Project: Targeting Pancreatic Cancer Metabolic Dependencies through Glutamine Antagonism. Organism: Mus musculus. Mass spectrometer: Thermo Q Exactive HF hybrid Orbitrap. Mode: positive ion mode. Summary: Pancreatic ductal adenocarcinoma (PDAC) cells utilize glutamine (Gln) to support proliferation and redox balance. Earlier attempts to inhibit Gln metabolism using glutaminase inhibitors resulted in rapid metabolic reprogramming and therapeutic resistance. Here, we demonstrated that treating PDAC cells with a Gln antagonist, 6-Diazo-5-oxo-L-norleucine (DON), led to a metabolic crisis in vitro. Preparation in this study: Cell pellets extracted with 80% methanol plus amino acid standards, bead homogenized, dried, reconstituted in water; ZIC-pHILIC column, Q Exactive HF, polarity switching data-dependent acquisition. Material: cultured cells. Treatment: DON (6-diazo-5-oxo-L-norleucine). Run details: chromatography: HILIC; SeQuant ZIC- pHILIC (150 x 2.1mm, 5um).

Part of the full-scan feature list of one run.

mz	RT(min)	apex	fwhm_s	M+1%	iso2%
215.1018	10.61	4.5e4	28	-	-
187.0599	10.61	3.5e4	17	-	-
332.1457	10.63	1.1e5	13	-	-
193.0818	10.63	8.9e4	17	-	-
212.8290	10.63	4.3e4	20	-	-
938.8264	10.63	3.5e4	6	-	-
158.1538	10.65	4.9e4	93	-	-
114.0551	10.65	4.8e4	17	-	-
260.1708	10.65	4.4e4	14	-	-
169.0494	10.65	4.0e4	13	-	-
212.1511	10.67	1.9e5	29	-	-
198.1236	10.67	3.8e4	69	-	-
122.0812	10.72	1.9e5	13	-	-
191.1022	10.72	7.6e4	11	-	-
820.6397	10.72	5.2e4	33	-	-
380.0467	10.72	4.7e4	5	-	-
171.1379	10.72	4.5e4	75	-	-
244.1901	10.72	3.7e4	50	-	-
518.0368	10.74	8.4e4	9	-	-
258.4044	10.74	6.6e4	4	-	-
252.1436	10.74	4.9e4	40	-	-
302.0702	10.76	2.0e5	11	-	-
121.9632	10.76	1.9e5	6	-	-
363.0862	10.76	1.3e5	22	-	-
151.0612	10.76	8.2e4	18	-	-
91.0296	10.76	6.3e4	66	-	-
261.6041	10.79	1.8e5	8	-	-
121.9975	10.79	1.3e5	26	-	-
97.0287	10.79	1.2e5	23	-	-
439.0635	10.79	1.2e5	17	-	-
176.1131	10.79	7.5e4	10	-	-
181.0372	10.79	5.5e4	10	-	-
256.8486	10.82	2.8e5	11	-	-
177.0431	10.82	2.7e5	15	-	-
393.0486	10.82	2.5e5	14	-	-
285.0455	10.82	2.3e5	14	-	-
257.8159	10.82	1.9e5	16	-	-
450.0458	10.82	1.9e5	15	-	-
719.0554	10.82	1.8e5	14	-	-
287.0428	10.82	1.4e5	14	-	-
